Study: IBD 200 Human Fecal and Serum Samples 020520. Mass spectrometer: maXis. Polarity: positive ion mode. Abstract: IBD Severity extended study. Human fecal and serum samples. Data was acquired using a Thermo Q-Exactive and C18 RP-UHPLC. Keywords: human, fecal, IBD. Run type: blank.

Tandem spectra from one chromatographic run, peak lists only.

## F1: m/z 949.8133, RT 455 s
239.115|40;
307.212|46;
391.311|41;
455.295|51;
457.387|308;
458.392|115;
459.387|38;
473.290|787;
474.289|353;
475.285|200;
475.398|1000;
476.275|60;
476.401|368;
477.399|103;
479.209|142;
487.269|82;
488.269|46;
511.355|42;
512.362|41;
525.341|46;
527.353|56;
528.353|47;
529.356|40;
601.480|119;
602.489|72;
643.587|60;
769.671|65;
770.667|65

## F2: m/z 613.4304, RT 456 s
121.014|233;
137.009|143;
153.004|91;
171.015|70;
179.001|88;
194.996|48;
205.108|382;
206.110|77;
221.103|152;
223.118|391;
224.119|60;
239.113|211;
240.115|36;
263.093|31;
281.105|50;
289.202|506;
290.204|140;
291.199|46;
305.245|84;
307.212|1000;
308.214|258;
309.211|93;
433.298|121;
434.299|51

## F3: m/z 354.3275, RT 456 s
61.011|721;
71.086|83;
75.026|457;
77.006|606;
85.047|340;
89.041|135;
95.016|151;
97.047|338;
97.102|81;
99.041|72;
99.063|1000;
100.067|109;
101.042|436;
111.062|343;
113.078|716;
114.077|97;
115.058|107;
117.074|193;
125.078|88;
127.094|137;
129.073|188;
131.088|158;
135.087|75;
147.085|124;
153.003|85;
179.001|97;
226.952|78;
238.968|177

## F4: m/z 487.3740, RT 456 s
81.070|70;
95.086|87;
109.101|57;
118.998|101;
121.014|242;
134.992|94;
137.009|1000;
138.009|128;
139.005|73;
151.026|49;
153.004|752;
154.004|105;
154.999|68;
155.019|214;
171.014|502;
172.013|58;
173.012|67;
203.092|61;
221.102|256;
222.104|46;
239.113|305;
240.117|55;
263.142|62;
323.241|111;
467.335|219;
468.336|89;
469.352|149;
470.350|48

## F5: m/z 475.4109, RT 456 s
118.998|134;
121.014|1000;
122.014|109;
137.009|857;
138.009|190;
139.004|160;
153.004|539;
154.005|130;
155.002|112;
155.019|190;
164.987|94;
171.015|366;
173.012|70;
179.001|276;
180.002|72;
180.982|105;
194.996|180;
197.010|93;
205.106|116;
213.007|110;
221.101|82;
223.119|90;
229.003|128;
239.111|98;
249.080|80;
326.183|70;
391.304|68;
433.297|104

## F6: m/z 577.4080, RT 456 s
194.997|156;
224.990|130;
239.006|187;
254.136|216;
256.979|127;
263.143|766;
264.139|119;
272.145|213;
309.083|129;
323.100|153;
327.268|125;
338.226|150;
339.223|136;
347.236|161;
410.279|1000;
410.780|444;
411.273|269;
413.289|134;
435.237|164;
439.269|163;
447.271|116;
539.317|388;
540.321|305;
541.326|173;
574.346|139;
575.293|750;
575.350|233;
575.415|624

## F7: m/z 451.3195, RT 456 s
118.998|44;
121.014|104;
137.008|94;
138.988|49;
153.004|74;
164.986|202;
165.984|43;
171.016|45;
179.001|1000;
180.002|248;
180.981|126;
180.997|168;
181.999|53;
194.996|391;
195.998|101;
197.011|337;
198.012|96;
198.992|87;
210.991|196;
213.008|182;
214.007|40;
214.986|64;
229.001|166;
249.079|65;
267.091|61;
287.149|48;
433.300|91;
434.300|62

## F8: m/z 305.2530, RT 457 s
75.026|70;
104.981|76;
118.997|286;
121.014|1000;
122.014|83;
122.994|64;
137.009|657;
138.010|71;
138.987|41;
139.025|41;
153.004|398;
155.019|138;
157.002|55;
171.014|222

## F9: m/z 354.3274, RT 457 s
61.011|981;
62.010|71;
63.008|83;
69.070|92;
71.030|85;
73.046|77;
75.026|707;
77.006|536;
85.047|592;
89.042|201;
95.017|109;
97.048|646;
97.101|163;
99.063|924;
100.066|94;
101.041|487;
101.060|138;
109.047|82;
111.062|236;
113.078|1000;
117.073|437;
125.080|133;
127.095|82;
129.073|165;
143.092|101;
147.084|78;
149.099|78;
295.283|82

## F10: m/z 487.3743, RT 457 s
77.006|46;
81.070|43;
95.085|111;
109.102|74;
118.998|183;
121.014|176;
123.119|42;
134.993|58;
137.009|1000;
138.009|93;
139.005|92;
153.004|730;
154.003|93;
155.000|55;
155.020|213;
171.014|458;
203.092|74;
205.107|45;
221.102|289;
239.113|386;
240.116|57;
323.241|123;
325.253|55;
385.259|46;
413.287|61;
467.335|213;
468.339|79;
469.351|172

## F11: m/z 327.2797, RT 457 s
61.011|35;
77.006|1000;
78.006|64;
81.070|33;
95.016|143;
97.049|32;
101.040|30;
104.983|79;
111.064|37;
117.038|75;
118.999|112;
121.014|749;
122.018|33;
122.992|44;
137.008|446;
153.003|144;
155.020|112;
171.015|118;
205.108|48;
223.119|44

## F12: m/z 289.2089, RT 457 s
75.026|109;
104.983|149;
118.998|361;
121.014|1000;
122.015|119;
122.994|102;
123.010|97;
137.009|672;
138.010|100;
138.988|72;
139.006|46;
153.004|387;
154.005|47;
155.019|142;
157.000|58;
171.015|222

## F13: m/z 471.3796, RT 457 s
118.999|166;
121.014|589;
134.993|64;
137.009|1000;
138.008|98;
139.007|50;
153.004|848;
154.004|97;
155.019|225;
164.987|73;
171.014|511;
172.015|57;
175.062|42;
179.002|180;
180.981|50;
194.996|90;
197.012|57;
203.091|67;
205.108|62;
210.989|56;
213.004|53;
214.985|43;
221.103|159;
222.106|43;
223.118|44;
239.112|189;
433.297|86;
469.277|118

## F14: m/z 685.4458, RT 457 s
121.013|45;
137.009|43;
153.006|31;
171.016|50;
350.776|44;
351.276|43;
353.285|212;
354.288|73;
357.266|94;
357.765|55;
360.283|56;
391.305|59;
407.296|31;
523.408|48;
524.413|34;
643.585|73;
644.590|31;
667.425|34;
682.398|36;
683.414|1000

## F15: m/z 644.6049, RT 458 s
121.014|1000;
122.014|193;
123.010|58;
137.009|885;
138.010|73;
139.005|77;
140.069|97;
153.004|458;
154.005|76;
155.019|198;
171.015|396;
194.996|76;
197.012|69;
263.094|60;
281.106|80;
367.267|59;
373.295|223;
374.299|73;
391.305|921;
392.303|178;
393.309|74;
482.828|58;
625.575|95;
641.337|62;
641.406|75;
641.482|73;
641.559|94;
642.468|58

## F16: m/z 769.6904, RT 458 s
164.988|218;
179.001|935;
179.999|203;
194.997|752;
195.995|216;
197.011|449;
210.992|362;
213.006|436;
229.001|368;
249.077|279;
267.088|354;
281.103|685;
282.110|205;
283.081|180;
327.271|203;
367.263|678;
417.268|219;
427.266|489;
435.277|563;
436.280|279;
437.279|241;
449.294|314;
473.289|332;
474.286|191;
487.271|1000;
488.270|349;
489.278|464;
767.493|190

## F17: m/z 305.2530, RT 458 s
75.027|73;
104.984|57;
110.060|35;
111.067|33;
118.998|255;
121.014|1000;
122.014|129;
122.993|115;
137.009|831;
138.009|58;
138.988|32;
139.025|35;
153.003|404;
155.019|134;
171.015|195

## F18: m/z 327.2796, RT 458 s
75.027|42;
77.006|1000;
78.006|43;
78.986|34;
79.003|47;
95.016|234;
95.087|40;
97.046|66;
101.042|30;
104.984|37;
113.042|68;
117.037|93;
118.998|179;
121.014|941;
122.015|52;
127.056|51;
131.055|50;
135.028|36;
137.009|432;
153.004|222;
155.018|61;
171.014|182

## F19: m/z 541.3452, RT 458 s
379.315|93;
523.410|126;
524.414|44;
525.337|54;
525.405|31;
539.317|1000;
539.386|30

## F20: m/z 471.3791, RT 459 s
118.998|152;
121.014|476;
122.015|33;
134.993|65;
137.009|1000;
138.009|60;
139.005|48;
153.003|562;
154.004|63;
155.020|112;
164.985|49;
171.015|350;
172.016|35;
173.010|41;
179.001|167;
180.981|54;
194.996|100;
197.012|69;
203.093|33;
205.108|40;
213.008|62;
221.102|89;
222.105|44;
223.118|33;
239.113|135;
249.079|33;
433.298|40;
469.276|87

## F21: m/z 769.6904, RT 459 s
164.986|272;
179.002|1000;
180.003|352;
180.982|311;
194.997|660;
196.976|198;
197.011|396;
198.991|151;
210.989|208;
213.006|541;
229.001|415;
249.083|260;
267.089|222;
281.103|257;
297.098|149;
367.263|338;
368.263|158;
417.269|155;
427.273|249;
435.277|551;
449.286|310;
450.291|268;
473.289|487;
474.286|198;
487.270|999;
488.272|410;
489.271|432;
767.469|155

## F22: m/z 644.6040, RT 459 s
121.014|1000;
122.014|103;
123.011|58;
137.009|649;
138.010|111;
140.068|72;
153.004|441;
155.000|72;
155.019|137;
171.014|263;
172.012|52;
179.003|82;
194.997|94;
263.097|77;
281.108|77;
373.294|215;
374.296|133;
391.305|666;
392.308|268;
393.306|93;
482.330|59;
625.574|99;
641.352|58;
641.403|77;
641.479|139;
641.557|59;
642.431|52;
642.477|61

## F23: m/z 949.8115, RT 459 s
205.110|31;
223.117|33;
391.308|39;
457.388|293;
458.393|108;
459.390|33;
473.290|427;
474.291|161;
475.285|111;
475.399|1000;
476.400|359;
477.400|141;
479.211|89;
480.208|32;
487.269|72;
511.360|40;
527.357|39;
601.484|108;
602.490|43;
769.669|94;
770.673|56;
771.676|41

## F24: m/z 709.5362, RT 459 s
331.300|41;
367.264|1000;
368.265|193;
706.412|31;
707.504|632

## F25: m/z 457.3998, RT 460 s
104.983|38;
118.999|159;
121.014|1000;
122.014|146;
123.012|57;
137.009|771;
138.010|99;
139.009|56;
153.004|398;
154.004|32;
155.019|145;
171.014|275;
205.107|55;
223.117|33;
439.300|32;
455.297|67

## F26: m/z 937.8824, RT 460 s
179.003|398;
194.997|155;
239.114|360;
435.281|199;
449.292|390;
451.307|152;
455.293|218;
467.271|155;
469.280|368;
471.289|177;
471.370|1000;
472.364|246;
473.367|191;
479.210|253;
487.269|287;
488.271|221;
489.286|200;
490.287|182;
494.379|157;
497.380|257;
503.258|164;
504.271|164;
511.359|607;
525.333|218;
526.331|180;
527.353|393;
528.347|175;
529.355|328

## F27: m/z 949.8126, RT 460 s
391.307|40;
457.387|263;
458.392|73;
459.385|33;
473.291|465;
474.290|156;
475.279|113;
475.398|1000;
476.290|34;
476.401|296;
477.397|90;
479.210|95;
487.268|60;
488.273|34;
511.360|31;
527.349|40;
601.484|108;
602.487|51;
769.671|70;
770.674|72;
771.673|32

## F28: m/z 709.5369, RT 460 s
331.299|39;
367.263|1000;
368.267|252;
369.264|30;
706.494|40;
707.504|815

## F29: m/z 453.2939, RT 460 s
118.999|152;
121.014|1000;
137.009|939;
138.989|94;
153.003|462;
155.001|58;
155.019|128;
164.985|217;
171.015|213;
179.003|584;
180.002|129;
180.983|187;
194.997|394;
195.997|102;
196.976|143;
197.011|247;
198.011|84;
198.992|101;
205.109|69;
210.992|91;
213.006|178;
229.002|215;
249.080|78;
267.090|69;
433.295|79;
434.302|74;
435.294|59;
439.302|59

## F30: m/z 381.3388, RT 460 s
73.048|240;
91.058|105;
95.006|120;
100.022|79;
109.101|97;
111.038|1000;
112.036|128;
113.016|200;
127.032|516;
129.049|914;
130.047|115;
131.027|204;
145.043|561;
179.001|143;
193.017|90;
193.054|438;
194.057|91;
194.996|99;
195.052|138;
209.012|134;
209.048|582;
210.045|152;
211.029|105;
211.065|93;
345.267|128;
361.306|108;
363.314|333;
365.300|106

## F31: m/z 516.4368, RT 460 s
137.009|134;
153.004|84;
171.013|62;
221.102|194;
223.116|46;
239.113|328;
240.115|70;
337.217|43;
341.273|45;
350.276|139;
350.778|61;
351.276|37;
359.281|228;
359.782|142;
360.280|58;
368.286|135;
368.788|56;
369.285|47;
391.307|45;
407.299|52;
457.389|58;
467.334|45;
475.398|170;
476.400|66;
485.349|65;
497.376|41;
513.368|1000;
514.374|576

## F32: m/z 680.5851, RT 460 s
331.303|49;
350.277|411;
350.776|199;
351.276|71;
353.284|955;
354.286|152;
359.281|1000;
359.782|354;
360.282|208;
367.259|103;
368.285|351;
368.787|175;
369.287|158;
515.421|670;
515.923|464;
516.423|165;
516.923|77;
625.576|57;
643.590|111;
647.493|77;
661.447|85;
662.451|49;
663.473|54;
677.370|70;
677.480|49;
678.396|95;
678.442|73;
678.488|50

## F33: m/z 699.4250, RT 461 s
137.008|72;
153.001|85;
179.001|203;
180.979|70;
194.996|213;
195.994|62;
196.975|182;
210.989|58;
212.973|60;
214.986|225;
229.009|79;
327.266|75;
335.181|58;
357.245|76;
366.247|63;
367.263|199;
368.263|71;
373.298|67;
377.216|66;
391.305|78;
433.293|176;
643.590|118;
695.539|291;
696.377|124;
696.443|109;
696.545|782;
697.390|1000;
697.542|264

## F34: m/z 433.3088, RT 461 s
164.986|504;
165.985|87;
166.983|55;
179.001|1000;
180.001|181;
180.981|321;
181.982|59;
182.994|44;
194.996|537;
195.996|102;
196.977|147;
197.011|303;
198.012|58;
198.992|126;
210.991|187;
213.007|236;
214.007|47;
214.987|132;
229.002|201;
230.002|38;
249.079|110;
265.073|32;
267.089|59

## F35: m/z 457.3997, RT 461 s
104.983|33;
118.999|135;
121.014|1000;
122.014|94;
123.010|40;
137.009|852;
138.009|41;
139.005|73;
153.004|445;
154.004|41;
155.018|145;
171.014|267;
205.107|39;
221.102|43;
223.116|41;
239.115|35;
439.308|35;
440.307|34;
455.298|100

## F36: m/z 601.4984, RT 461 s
164.985|311;
165.987|139;
179.002|1000;
180.001|244;
180.980|371;
183.007|130;
194.996|874;
196.977|171;
197.011|499;
199.001|229;
201.026|108;
210.991|297;
213.006|323;
214.009|156;
215.005|117;
229.001|431;
249.079|289;
263.095|179;
265.075|151;
267.088|249;
271.153|122;
281.106|234;
283.089|136;
305.245|136;
435.278|125;
598.381|185;
599.323|257;
599.391|687

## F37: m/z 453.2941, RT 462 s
104.983|78;
118.998|194;
121.014|1000;
137.009|976;
153.004|489;
155.020|297;
164.985|470;
171.013|325;
179.001|948;
180.001|216;
180.984|207;
180.997|204;
182.996|78;
194.997|515;
195.995|133;
197.011|315;
198.012|96;
198.989|147;
210.991|174;
211.990|70;
213.005|211;
214.005|94;
214.987|205;
229.002|274;
249.080|140;
267.092|70;
433.298|100;
439.307|115

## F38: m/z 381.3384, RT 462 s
73.046|184;
91.060|107;
95.005|179;
111.037|1000;
112.040|68;
113.016|268;
127.031|436;
129.048|820;
132.032|80;
133.011|65;
133.050|63;
145.043|353;
153.001|77;
179.002|137;
193.052|694;
194.052|111;
195.049|109;
209.013|94;
209.049|441;
210.049|80;
211.061|211;
293.139|67;
338.720|77;
340.401|134;
347.294|114;
363.320|287;
364.328|124;
365.296|96

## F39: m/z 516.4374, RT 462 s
121.013|57;
137.010|129;
153.003|103;
171.016|75;
221.102|188;
223.117|42;
239.113|405;
240.112|35;
337.219|38;
341.269|50;
350.276|205;
350.775|76;
351.278|35;
359.280|269;
359.781|121;
360.288|46;
368.287|127;
368.786|70;
407.300|62;
457.388|50;
467.334|36;
475.398|130;
476.403|71;
485.344|46;
497.378|70;
513.288|46;
513.366|1000;
514.372|583

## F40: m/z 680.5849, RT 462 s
350.275|397;
350.780|190;
351.278|65;
353.285|1000;
354.285|171;
359.280|832;
359.784|313;
360.284|219;
360.781|72;
367.266|156;
368.287|499;
368.787|220;
369.289|114;
407.300|54;
515.423|625;
515.925|471;
516.425|225;
516.929|84;
517.429|50;
627.418|56;
643.589|77;
647.487|46;
662.445|55;
663.475|80;
677.365|113;
677.461|112;
678.420|46;
678.489|64

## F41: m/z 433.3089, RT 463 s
164.986|520;
165.986|90;
166.983|49;
179.001|1000;
180.001|211;
180.981|339;
181.981|62;
182.980|38;
182.994|46;
194.996|558;
195.997|102;
196.976|145;
197.011|307;
198.012|59;
198.992|150;
210.991|174;
211.992|32;
213.007|255;
214.007|46;
214.986|141;
229.002|230;
230.001|35;
249.080|82;
267.090|48

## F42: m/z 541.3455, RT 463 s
379.313|62;
523.321|47;
523.408|131;
524.412|58;
525.334|41;
539.317|1000;
539.393|46

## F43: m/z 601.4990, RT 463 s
164.985|281;
179.001|1000;
180.003|146;
180.981|237;
183.011|121;
194.997|710;
195.996|95;
196.975|146;
197.013|279;
198.997|157;
210.991|177;
211.992|81;
213.007|286;
214.986|72;
229.002|329;
249.079|212;
263.097|196;
265.074|113;
267.094|208;
280.160|164;
281.103|175;
281.169|86;
283.104|95;
305.243|102;
319.230|111;
435.284|116;
598.389|146;
599.389|562

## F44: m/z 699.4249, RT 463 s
121.012|101;
182.960|42;
194.997|74;
196.975|104;
214.985|134;
229.003|46;
319.224|38;
359.707|38;
365.241|67;
366.247|54;
367.262|81;
373.291|46;
377.219|60;
391.305|93;
431.280|38;
433.297|73;
449.289|46;
679.376|48;
679.586|44;
683.408|52;
695.456|49;
695.538|253;
696.365|134;
696.472|72;
696.542|479;
697.392|1000;
697.489|94;
697.542|314

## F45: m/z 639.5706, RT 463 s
118.999|78;
121.014|792;
122.011|72;
134.994|45;
137.009|1000;
138.008|62;
139.005|59;
153.004|604;
154.005|71;
155.019|147;
171.015|406;
207.101|67;
225.117|57;
267.102|55;
280.164|46;
305.243|67;
307.210|44;
307.257|75;
373.295|247;
389.290|106;
391.305|745;
392.308|87;
407.299|244;
408.300|46;
611.523|48;
625.570|47;
637.382|52;
637.425|110

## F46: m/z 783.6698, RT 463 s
179.001|382;
194.995|338;
205.109|161;
223.120|267;
229.000|260;
263.094|259;
281.106|311;
289.201|292;
290.203|149;
305.244|417;
306.245|169;
307.211|589;
307.261|489;
308.214|217;
367.263|149;
391.308|139;
433.297|210;
441.282|173;
457.385|409;
473.289|231;
475.398|1000;
476.401|345;
497.379|337;
498.390|188;
533.387|260;
601.484|210;
602.481|154;
767.624|169

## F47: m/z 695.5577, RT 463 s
121.014|43;
137.009|44;
171.012|39;
193.052|30;
239.128|31;
327.270|31;
365.255|38;
366.252|42;
367.262|113;
368.271|34;
369.282|44;
373.298|41;
386.224|43;
403.227|33;
461.326|32;
494.372|45;
661.463|33;
681.389|32;
692.359|35;
692.418|37;
693.295|32;
693.358|61;
693.449|100;
693.525|1000

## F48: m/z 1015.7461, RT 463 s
487.269|41;
489.278|36;
511.359|208;
512.360|81;
513.368|38;
525.339|608;
526.340|219;
527.354|1000;
528.356|396;
529.360|246;
530.362|65;
541.334|31

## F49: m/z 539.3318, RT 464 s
69.045|79;
121.103|56;
137.008|162;
153.002|67;
171.015|85;
211.126|142;
215.989|55;
221.103|83;
239.113|93;
242.145|69;
282.281|118;
303.230|68;
321.327|107;
350.778|89;
351.274|78;
359.282|115;
359.783|100;
368.286|138;
377.210|173;
379.314|497;
380.314|85;
523.324|137;
523.408|1000;
524.323|65;
524.409|138;
525.327|124;
525.414|79;
537.306|249

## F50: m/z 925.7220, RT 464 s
433.298|1000;
434.299|387;
435.297|167;
473.289|217;
474.292|85;
475.292|31;
601.486|46

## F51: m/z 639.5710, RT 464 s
118.998|72;
121.014|935;
137.009|1000;
138.009|142;
140.068|70;
153.003|746;
154.004|68;
155.019|151;
171.014|339;
194.995|55;
207.103|77;
225.115|88;
307.211|95;
307.261|158;
309.212|80;
373.293|158;
389.293|152;
391.304|664;
392.307|107;
407.297|212;
408.302|58;
537.394|55;
602.488|87;
621.545|131;
625.570|67;
636.381|68;
637.376|73;
637.439|152
